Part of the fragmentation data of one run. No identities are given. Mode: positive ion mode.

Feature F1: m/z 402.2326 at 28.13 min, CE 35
strong (>30%): 195.052
weak (<5%): 133.027

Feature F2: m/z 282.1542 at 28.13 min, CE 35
strong (>30%): 94.972 104.983 239.141 247.238 248.085 248.991 265.333 266.101 266.927 270.173
medium (5-30%): 92.922 107.084 109.007 121.027 122.972 126.885 149.127 152.110 158.054 166.032 182.091 194.185 231.025 233.189 238.145 242.222 256.116 275.046

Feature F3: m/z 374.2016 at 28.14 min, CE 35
strong (>30%): 195.098
weak (<5%): 212.270 286.150

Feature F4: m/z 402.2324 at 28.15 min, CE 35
strong (>30%): 195.008
weak (<5%): 133.037

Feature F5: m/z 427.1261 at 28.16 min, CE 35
strong (>30%): 197.044 213.257 214.230 247.126 265.240 294.208 311.202 312.165 330.270 409.241
medium (5-30%): 130.091 145.095 176.998 186.070 229.132 234.997 248.200 263.804 303.277 310.131 313.771 321.194 346.886 389.380 407.031 408.334 411.158 418.264

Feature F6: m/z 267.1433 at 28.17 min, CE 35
strong (>30%): 249.166
medium (5-30%): 94.978 104.988 120.128 138.048 143.128 150.867 179.000 185.111 189.037 192.947 221.123 223.124 231.174 239.141 250.183 251.042
weak (<5%): 96.870 98.915 123.110 131.143 138.911 147.153 217.062 219.249 232.218 235.883 252.060

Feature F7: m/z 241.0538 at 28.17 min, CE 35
strong (>30%): 222.979
medium (5-30%): 101.000
weak (<5%): 134.941

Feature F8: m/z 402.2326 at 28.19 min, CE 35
strong (>30%): 195.064
weak (<5%): 133.104

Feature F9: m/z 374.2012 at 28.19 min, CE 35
strong (>30%): 195.036
medium (5-30%): 356.272 357.000

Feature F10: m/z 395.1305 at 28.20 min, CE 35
strong (>30%): 248.104
medium (5-30%): 232.062 233.133 263.084 349.975 376.389 377.330
weak (<5%): 133.158 185.200 197.047 231.108 257.236 265.007 287.349 290.204 291.230 294.903 305.139 311.090 318.718 324.178 332.049 343.871 348.706 351.054 359.186 385.457

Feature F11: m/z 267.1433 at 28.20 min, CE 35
strong (>30%): 221.114 249.126
medium (5-30%): 140.960 162.097 169.077 179.119 181.077 185.051 189.081 207.105 225.025 225.934 231.127 234.941 239.284 239.961 243.215 251.090 252.277
weak (<5%): 120.119 142.829 146.044 157.167 165.212 170.100 193.011 208.875 224.190

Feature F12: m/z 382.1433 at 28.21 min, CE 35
strong (>30%): 235.933 253.078
medium (5-30%): 218.053 252.229 307.036 364.113
weak (<5%): 164.017

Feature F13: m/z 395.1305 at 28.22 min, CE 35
strong (>30%): 248.109 377.204
medium (5-30%): 211.831 230.119 232.126 233.013 265.124 306.226 311.074 330.315 348.785 351.143 359.111 376.120 386.139
weak (<5%): 150.912 172.967 263.146 266.222 305.069 310.226 322.041 323.312 328.149 335.150 336.229 341.980 350.077

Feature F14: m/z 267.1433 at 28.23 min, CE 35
strong (>30%): 249.094
medium (5-30%): 138.082 207.091 221.056 239.148 250.054 250.994
weak (<5%): 120.090 142.937 161.993 176.175 179.184 180.952 185.006 195.186 196.197 206.254 211.093 223.208 225.064 226.222 231.288 251.991

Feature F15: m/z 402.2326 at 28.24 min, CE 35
strong (>30%): 195.088 196.086
weak (<5%): 133.092

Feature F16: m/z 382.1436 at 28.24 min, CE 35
strong (>30%): 252.929
medium (5-30%): 217.974 235.996 307.209 364.124
weak (<5%): 163.967 167.083 220.103

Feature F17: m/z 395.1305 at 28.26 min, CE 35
strong (>30%): 248.168 377.080
medium (5-30%): 230.243 232.287 233.153 249.048 265.168 266.085 323.294 324.195 340.952 349.140 350.144 359.151 386.355
weak (<5%): 151.014 163.007 215.123 274.281 276.943 289.077 297.189 308.069 331.021 338.275 351.025 362.978 367.434

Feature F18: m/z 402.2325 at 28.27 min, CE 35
strong (>30%): 195.042 196.107
weak (<5%): 133.065

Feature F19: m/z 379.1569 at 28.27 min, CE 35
strong (>30%): 217.077
weak (<5%): 218.165 361.119

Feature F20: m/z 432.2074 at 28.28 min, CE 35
strong (>30%): 166.008 252.834 282.731 414.251
medium (5-30%): 220.265 225.156 270.040 281.711 300.286 409.271 415.195
weak (<5%): 151.983 295.198 314.270 340.397 354.042 369.337 376.106 378.401 386.117 386.959 393.149 396.314

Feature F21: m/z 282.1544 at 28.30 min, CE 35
strong (>30%): 264.217
medium (5-30%): 102.987 121.030 149.977 174.184 192.109 228.813 236.024 238.285 240.100 263.318 265.104 266.078 266.983
weak (<5%): 84.918 106.984 149.063 194.000 195.928 210.172 218.213 223.067 235.164 237.146 247.116 254.087 268.185 273.120

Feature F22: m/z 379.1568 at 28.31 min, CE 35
strong (>30%): 217.083
weak (<5%): 218.150 361.184

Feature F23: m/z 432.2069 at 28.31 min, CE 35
strong (>30%): 166.058 252.766 282.033 282.819 414.336
medium (5-30%): 202.172 220.010 270.226 387.151 397.021 410.227 415.155 423.253
weak (<5%): 133.913 195.068 224.082 240.104 240.957 258.753 274.110 277.095 280.127 291.240 295.185 311.846 357.108 372.774 401.894

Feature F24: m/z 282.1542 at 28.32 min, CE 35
strong (>30%): 264.020
medium (5-30%): 85.033 102.927 136.086 147.183 150.084 152.132 180.108 193.052 200.928 219.264 224.256 227.243 236.215 236.829 238.090 238.985 246.276 246.991 252.227 254.108 258.147 262.262 264.818 266.079 267.158 280.244
weak (<5%): 233.251

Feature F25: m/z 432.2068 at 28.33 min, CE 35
strong (>30%): 165.967 253.036 281.915 282.698 414.328
medium (5-30%): 220.144 270.148 413.260 415.145
weak (<5%): 168.174 224.879 254.075 259.058 274.029 284.980 299.219 300.113 312.141 314.175 316.065 344.900 348.216 351.251 354.149 396.061 397.305 408.770 423.033

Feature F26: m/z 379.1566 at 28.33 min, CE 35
strong (>30%): 217.101
weak (<5%): 218.096

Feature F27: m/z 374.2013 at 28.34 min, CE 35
strong (>30%): 195.083 196.119 262.132 357.184 357.989
medium (5-30%): 198.175 213.238 288.843 301.025 317.196 365.714
weak (<5%): 132.851 147.033 150.903 227.962 254.042 274.061 285.061 317.856 321.011 329.084 330.019 330.988 333.057 338.998 339.878 360.739 366.346

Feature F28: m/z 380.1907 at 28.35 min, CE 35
strong (>30%): 217.097 218.135 234.029 251.056
medium (5-30%): 219.159 233.035 305.207 362.030 363.109
weak (<5%): 161.985 215.971 260.154 260.938 293.040

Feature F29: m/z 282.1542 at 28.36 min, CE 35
strong (>30%): 229.061 246.739 264.089
medium (5-30%): 102.884 146.944 150.062 169.863 201.183 211.227 218.030 223.963 236.095 240.114 258.102 262.144 265.067 273.283
weak (<5%): 134.111 135.914 178.080 191.893 195.864 202.100 208.080 219.186 221.956 237.109 267.972

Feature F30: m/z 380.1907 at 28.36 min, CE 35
strong (>30%): 217.114 218.037 251.138
medium (5-30%): 233.010 234.037 362.042
weak (<5%): 216.033 219.229 250.168 262.111 305.142 335.726 344.093 363.131

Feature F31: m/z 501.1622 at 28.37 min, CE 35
strong (>30%): 338.787 458.161 483.204 491.976
medium (5-30%): 152.103 274.034 274.696 303.040 318.995 325.156 332.291 335.921 352.763 355.016 380.774 386.041 398.304 401.087 414.004 415.981 426.306 447.468 456.943 465.304 470.482 471.105 484.144 485.796

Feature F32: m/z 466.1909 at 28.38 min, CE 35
strong (>30%): 291.236 305.233 349.090 449.015
medium (5-30%): 163.890 260.258 261.260 262.221 277.044 287.057 316.159 318.719 319.911 326.294 338.200 352.426 372.698 381.002 395.907 401.169 405.073 421.246 421.997 423.341 429.353 431.191 432.145 450.351

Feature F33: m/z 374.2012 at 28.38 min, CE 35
strong (>30%): 195.020 195.986 262.200 357.885
medium (5-30%): 199.049 209.099 312.714 356.413 357.165 366.370
weak (<5%): 115.903 178.163 205.074 213.182 229.105 235.043 268.311 285.129 290.248 293.734 308.712 311.093 315.694 317.188 331.304 333.338

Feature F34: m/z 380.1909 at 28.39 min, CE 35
strong (>30%): 217.083 218.139 251.041
medium (5-30%): 219.209 233.108 234.163 362.185
weak (<5%): 304.931

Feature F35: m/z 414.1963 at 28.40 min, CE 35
strong (>30%): 396.125
medium (5-30%): 164.057 252.240 264.099 264.831 267.002 283.145 290.720 301.195 370.326 373.150 377.964 378.771 390.995 397.130
weak (<5%): 135.961 188.124 238.067 241.139 245.816 251.087 255.240 261.821 327.062 340.037 351.298 357.756 404.834

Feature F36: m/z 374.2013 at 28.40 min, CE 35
strong (>30%): 195.143 196.082 262.168 358.022
medium (5-30%): 198.036 357.258
weak (<5%): 183.067 193.085 199.040 209.096 249.192 267.740 274.873 288.944 293.770 301.245 303.303 312.193 315.003 315.796 331.391 333.152 339.236 344.270

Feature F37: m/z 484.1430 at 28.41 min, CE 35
strong (>30%): 189.972
medium (5-30%): 143.965 171.985
weak (<5%): 466.035

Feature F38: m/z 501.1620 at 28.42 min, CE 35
strong (>30%): 163.092 325.157 339.302 455.867 483.198
medium (5-30%): 144.904 166.077 207.262 232.911 277.214 281.314 301.207 303.343 319.121 321.279 337.203 349.147 353.152 365.296 368.333 381.437 383.192 388.731 399.055 426.380 447.227 457.074 465.316

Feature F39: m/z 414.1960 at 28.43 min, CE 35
strong (>30%): 238.280 252.198 264.180 396.422
medium (5-30%): 159.111 234.097 234.960 236.933 254.064 264.842 267.117 269.974 285.186 294.199 295.072 326.155 339.258 341.258 348.182 351.044 370.080 373.160 378.059 379.077 387.086 389.654 397.267 398.901

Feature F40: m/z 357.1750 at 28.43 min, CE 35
strong (>30%): 239.116 297.252 312.104 329.134 339.161
medium (5-30%): 136.999 137.997 145.836 159.022 167.020 177.001 195.064 203.107 209.916 217.068 225.254 244.173 257.077 268.138 270.081 276.230 281.968 295.366 296.257 313.188 325.100 340.225 341.087

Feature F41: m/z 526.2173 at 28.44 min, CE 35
strong (>30%): 309.758 349.126 350.198 451.014 508.268
medium (5-30%): 210.119 310.681 344.181 346.076 362.795 364.125 366.104 378.851 386.938 388.308 390.019 393.832 407.958 418.077 446.197 449.140 454.697 481.359 490.036 497.251 505.974 509.116 518.391

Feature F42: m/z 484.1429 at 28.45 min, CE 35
strong (>30%): 189.982
medium (5-30%): 144.034 171.975
weak (<5%): 321.281 466.210

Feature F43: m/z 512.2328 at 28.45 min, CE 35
strong (>30%): 322.958 350.077 382.450 393.921 430.964 493.675
medium (5-30%): 188.028 205.957 227.084 297.297 300.157 315.306 318.856 320.893 332.363 333.177 340.288 340.977 361.266 379.390 388.333 447.100 461.886 464.356 469.056 476.083 500.426 502.972

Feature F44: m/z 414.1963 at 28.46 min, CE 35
strong (>30%): 135.975 378.155 396.301 396.980
medium (5-30%): 164.116 166.044 213.159 216.837 229.032 251.169 252.141 258.189 265.053 266.960 289.204 294.814 298.230 301.273 302.236 332.400 338.774 348.319 361.377 368.065 373.230 382.086 390.836 404.472

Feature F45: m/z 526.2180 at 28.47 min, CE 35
strong (>30%): 349.432 350.364 507.985
medium (5-30%): 167.027 215.980 216.822 236.951 238.078 308.940 320.365 328.799 346.378 361.075 364.286 380.203 387.761 395.088 397.040 408.127 444.299 445.258 450.875 480.113 490.587 509.440 511.354
weak (<5%): 394.331 439.853

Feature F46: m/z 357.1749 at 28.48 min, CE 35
strong (>30%): 177.042 297.249 339.224
medium (5-30%): 123.139 146.995 151.125 178.924 191.234 194.952 201.035 203.092 227.053 239.094 244.063 252.088 256.103 260.108 267.332 279.103 296.328 313.286 316.104 324.769 328.959 340.192 341.146 342.186 343.329

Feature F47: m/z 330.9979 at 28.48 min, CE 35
strong (>30%): 289.972 313.245
medium (5-30%): 156.129 169.074 198.059 240.904 244.992 253.057 255.120 273.197 285.151 287.282 295.026 301.275 314.268 324.672
weak (<5%): 149.919 199.017 210.935 217.049 227.021 235.023 242.838 249.887 260.773 266.007 277.197 284.142

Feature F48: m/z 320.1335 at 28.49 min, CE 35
strong (>30%): 141.036 158.025 261.072 302.132
medium (5-30%): 108.910 140.007 197.093 200.009 224.069 266.318 267.186 284.003 302.930
weak (<5%): 129.986 147.040 180.113 202.017 203.105 231.989 259.988 274.017

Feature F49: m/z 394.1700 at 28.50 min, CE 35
strong (>30%): 265.077
medium (5-30%): 231.122 232.126 248.004 310.819 323.124 336.197 376.249
weak (<5%): 283.141 319.116 341.069 371.210 385.255

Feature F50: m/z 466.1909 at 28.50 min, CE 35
strong (>30%): 448.251
medium (5-30%): 180.926 204.120 260.917 304.044 305.236 306.179 319.045 330.069 334.254 335.054 337.399 348.114 348.864 360.088 365.783 379.229 384.335 402.242 402.891 403.702 413.132 421.454 422.178 430.183 436.031 445.194 456.971

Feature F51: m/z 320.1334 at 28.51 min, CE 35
strong (>30%): 140.983 157.958 261.080 302.215
medium (5-30%): 139.978 146.990 197.110 199.980 265.944 267.117 284.059 302.922
weak (<5%): 108.993 129.114 180.088 182.146 273.980 310.868

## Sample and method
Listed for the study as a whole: Petroselinum crispum, blank sample
Acquired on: LTQ-FT (Thermo Fisher Scientific)
Run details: tissue: shoot; cultivar: Paramount; organism: Petroselinum crispum; treatment: greenhouse grown, 34S labeled
Study: LC-MS analysis of parsley
Accession: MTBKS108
